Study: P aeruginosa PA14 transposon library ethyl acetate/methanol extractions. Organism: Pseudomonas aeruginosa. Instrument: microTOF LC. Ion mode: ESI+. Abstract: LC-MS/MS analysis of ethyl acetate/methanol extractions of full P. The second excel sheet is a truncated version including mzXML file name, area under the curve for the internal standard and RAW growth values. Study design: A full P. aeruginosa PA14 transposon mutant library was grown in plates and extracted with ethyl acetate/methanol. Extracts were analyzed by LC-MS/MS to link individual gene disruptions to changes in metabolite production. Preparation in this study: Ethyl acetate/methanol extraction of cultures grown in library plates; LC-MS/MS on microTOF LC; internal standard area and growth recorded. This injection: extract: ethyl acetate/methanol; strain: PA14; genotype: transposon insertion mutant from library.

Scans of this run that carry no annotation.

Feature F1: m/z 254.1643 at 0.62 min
| m/z | Intensität |
| ---: | ---: |
| 195.1134 | 1000 |
| 167.1195 | 292 |
| 196.1174 | 200 |
| 98.0589 | 118 |
| 125.0703 | 103 |
| 254.1654 | 79 |
| 234.9516 | 62 |
| 122.0913 | 54 |
| 194.1318 | 32 |
| 154.0739 | 32 |

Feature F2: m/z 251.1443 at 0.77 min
| m/z | Intensität |
| ---: | ---: |
| 195.1136 | 1000 |
| 167.1219 | 189 |
| 234.9447 | 126 |
| 98.0589 | 117 |
| 125.0701 | 110 |
| 179.1410 | 79 |
| 86.0960 | 73 |
| 110.0763 | 70 |
| 194.1221 | 70 |
| 121.9915 | 68 |
| 196.1142 | 66 |
| 237.1202 | 66 |
| 198.9270 | 62 |
| 194.9021 | 51 |
| 122.0972 | 44 |
| 189.1084 | 44 |
| 193.0999 | 44 |

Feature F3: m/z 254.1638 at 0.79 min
| m/z | Intensität |
| ---: | ---: |
| 195.1134 | 1000 |
| 167.1185 | 389 |
| 125.0717 | 180 |
| 196.1171 | 148 |
| 98.0608 | 83 |
| 168.1203 | 76 |
| 122.0959 | 72 |
| 70.0662 | 52 |
| 237.1288 | 51 |
| 154.0734 | 49 |
| 126.0733 | 48 |
| 234.9467 | 44 |
| 194.1262 | 39 |
| 193.1002 | 36 |
| 235.9638 | 34 |
| 137.0444 | 33 |
| 82.0581 | 30 |

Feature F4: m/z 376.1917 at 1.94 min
| m/z | Intensität |
| ---: | ---: |
| 312.1915 | 1000 |
| 229.1518 | 719 |
| 239.1391 | 469 |
| 153.1011 | 319 |
| 294.1830 | 256 |
| 181.0969 | 228 |
| 136.0720 | 147 |
| 267.1391 | 147 |
| 215.1363 | 128 |
| 220.1439 | 126 |
| 233.1240 | 126 |
| 86.1022 | 113 |
| 135.0950 | 113 |
| 125.0714 | 109 |
| 313.2028 | 94 |
| 341.1548 | 94 |
| 217.1005 | 84 |
| 241.1524 | 82 |
| 110.0700 | 80 |
| 303.1434 | 80 |
| 155.0838 | 76 |
| 192.1452 | 76 |
| 280.1045 | 73 |
| 376.1880 | 71 |
| 128.0637 | 69 |
| 183.0788 | 67 |
| 207.1469 | 67 |
| 295.1653 | 65 |

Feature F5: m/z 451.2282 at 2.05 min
| m/z | Intensität |
| ---: | ---: |
| 215.1385 | 1000 |
| 245.1376 | 477 |
| 185.0898 | 314 |
| 195.0805 | 298 |
| 74.0588 | 283 |
| 104.0541 | 244 |
| 410.2170 | 182 |
| 209.1236 | 174 |
| 373.8669 | 171 |
| 297.3006 | 167 |
| 137.0743 | 163 |
| 289.1313 | 163 |
| 323.8380 | 163 |
| 154.0625 | 155 |
| 164.9854 | 151 |
| 448.2397 | 147 |
| 306.1073 | 143 |
| 279.1161 | 140 |
| 130.0772 | 136 |
| 211.1419 | 136 |
| 250.1125 | 136 |
| 336.1841 | 136 |
| 98.0590 | 128 |
| 296.1148 | 128 |
| 239.0815 | 124 |
| 367.6933 | 124 |
| 391.7113 | 124 |
| 414.2159 | 124 |

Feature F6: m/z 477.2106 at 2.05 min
| m/z | Intensität |
| ---: | ---: |
| 229.1553 | 1000 |
| 378.1285 | 883 |
| 214.0545 | 551 |
| 150.0552 | 387 |
| 249.0923 | 343 |
| 281.0707 | 330 |
| 237.1187 | 322 |
| 151.0622 | 255 |
| 157.0995 | 247 |
| 185.0903 | 197 |
| 217.1186 | 146 |
| 70.0662 | 143 |
| 263.0679 | 122 |
| 230.1612 | 114 |
| 183.1177 | 112 |
| 156.0757 | 101 |
| 299.1609 | 101 |
| 323.1158 | 101 |
| 379.1325 | 99 |
| 447.1339 | 99 |
| 201.1063 | 96 |
| 232.0659 | 96 |
| 242.1727 | 96 |
| 360.1302 | 96 |
| 206.0471 | 88 |
| 215.0457 | 88 |
| 257.2391 | 88 |
| 176.1092 | 83 |

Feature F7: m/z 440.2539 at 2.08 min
| m/z | Intensität |
| ---: | ---: |
| 212.1047 | 1000 |
| 167.0855 | 284 |
| 183.1455 | 278 |
| 196.0622 | 277 |
| 184.1083 | 266 |
| 229.1540 | 233 |
| 327.1681 | 120 |
| 211.1447 | 118 |
| 308.1598 | 92 |
| 195.0766 | 91 |
| 213.1084 | 91 |
| 326.2068 | 91 |
| 310.1417 | 79 |
| 230.1181 | 77 |
| 231.1081 | 63 |
| 86.0985 | 58 |
| 125.0724 | 56 |
| 169.1382 | 52 |
| 227.1035 | 52 |
| 85.0644 | 49 |
| 244.1380 | 48 |
| 309.1588 | 48 |
| 187.0896 | 46 |
| 239.1373 | 44 |
| 197.0660 | 40 |
| 440.2600 | 38 |
| 248.1470 | 37 |
| 265.1402 | 37 |

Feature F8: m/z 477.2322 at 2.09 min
| m/z | Intensität |
| ---: | ---: |
| 229.1569 | 1000 |
| 151.0614 | 256 |
| 214.0515 | 251 |
| 168.0661 | 186 |
| 86.0963 | 147 |
| 157.0988 | 133 |
| 150.0555 | 129 |
| 221.1038 | 127 |
| 249.0961 | 117 |
| 188.0411 | 111 |
| 378.1272 | 79 |
| 233.1317 | 66 |
| 245.1179 | 66 |
| 248.1208 | 63 |
| 379.1400 | 63 |
| 254.1104 | 61 |
| 230.1577 | 58 |
| 310.1976 | 57 |
| 294.1878 | 54 |
| 341.2017 | 54 |
| 171.1080 | 52 |
| 312.1203 | 52 |
| 265.1157 | 51 |
| 70.0662 | 49 |
| 102.0693 | 49 |
| 139.0866 | 48 |
| 166.1338 | 48 |
| 297.1141 | 48 |

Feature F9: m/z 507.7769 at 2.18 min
| m/z | Intensität |
| ---: | ---: |
| 314.1712 | 1000 |
| 217.1203 | 958 |
| 363.1783 | 585 |
| 266.1244 | 567 |
| 346.1557 | 528 |
| 474.2125 | 506 |
| 110.0715 | 376 |
| 208.1117 | 269 |
| 191.0806 | 251 |
| 339.2071 | 241 |
| 235.1157 | 212 |
| 315.1745 | 204 |
| 473.2209 | 204 |
| 328.1859 | 184 |
| 246.1193 | 175 |
| 218.1213 | 164 |
| 267.1309 | 162 |
| 345.1683 | 159 |
| 237.1180 | 146 |
| 476.2696 | 141 |
| 193.0973 | 132 |
| 155.0926 | 126 |
| 491.2375 | 123 |
| 328.6765 | 115 |
| 347.1483 | 113 |
| 209.0963 | 109 |
| 182.1015 | 105 |
| 492.2127 | 104 |

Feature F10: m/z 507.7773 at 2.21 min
| m/z | Intensität |
| ---: | ---: |
| 217.1195 | 1000 |
| 314.1741 | 671 |
| 110.0703 | 431 |
| 266.1265 | 330 |
| 363.1776 | 298 |
| 155.0941 | 256 |
| 346.1548 | 249 |
| 191.0833 | 244 |
| 345.1660 | 240 |
| 474.2120 | 219 |
| 328.1868 | 197 |
| 208.1073 | 185 |
| 235.1181 | 154 |
| 318.1547 | 150 |
| 315.1777 | 138 |
| 446.2168 | 136 |
| 180.1130 | 134 |
| 473.2249 | 133 |
| 237.1181 | 129 |
| 70.0629 | 128 |
| 209.0962 | 125 |
| 246.1221 | 125 |
| 491.2439 | 118 |
| 181.0962 | 116 |
| 295.1508 | 111 |
| 475.2189 | 99 |
| 327.1619 | 98 |
| 218.1241 | 91 |

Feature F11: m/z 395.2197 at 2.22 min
| m/z | Intensität |
| ---: | ---: |
| 266.1242 | 1000 |
| 155.0919 | 757 |
| 110.0722 | 492 |
| 249.0937 | 465 |
| 70.0644 | 385 |
| 300.1393 | 249 |
| 217.1173 | 240 |
| 363.1732 | 224 |
| 198.1284 | 194 |
| 345.1709 | 180 |
| 248.1161 | 178 |
| 183.1438 | 175 |
| 238.1275 | 175 |
| 221.1077 | 167 |
| 267.1195 | 167 |
| 393.2145 | 164 |
| 111.0753 | 153 |
| 220.1192 | 150 |
| 233.1189 | 150 |
| 245.1179 | 148 |
| 207.1139 | 145 |
| 314.1772 | 134 |
| 322.1808 | 123 |
| 199.0985 | 112 |
| 167.0635 | 104 |
| 193.0917 | 104 |
| 263.1409 | 104 |
| 86.1022 | 101 |

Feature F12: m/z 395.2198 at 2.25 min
| m/z | Intensität |
| ---: | ---: |
| 266.1232 | 1000 |
| 155.0915 | 609 |
| 110.0706 | 530 |
| 229.1535 | 422 |
| 183.1494 | 353 |
| 217.1141 | 304 |
| 211.1380 | 297 |
| 199.1025 | 216 |
| 198.1283 | 197 |
| 363.1815 | 192 |
| 339.2072 | 185 |
| 70.0654 | 182 |
| 183.0754 | 177 |
| 221.1041 | 170 |
| 267.1271 | 168 |
| 249.1043 | 134 |
| 248.1183 | 125 |
| 244.1354 | 117 |
| 207.1284 | 106 |
| 235.1182 | 106 |
| 345.1736 | 98 |
| 130.8703 | 96 |
| 208.1019 | 96 |
| 308.1690 | 96 |
| 314.1773 | 94 |
| 120.0775 | 89 |
| 171.1475 | 89 |
| 219.1311 | 89 |
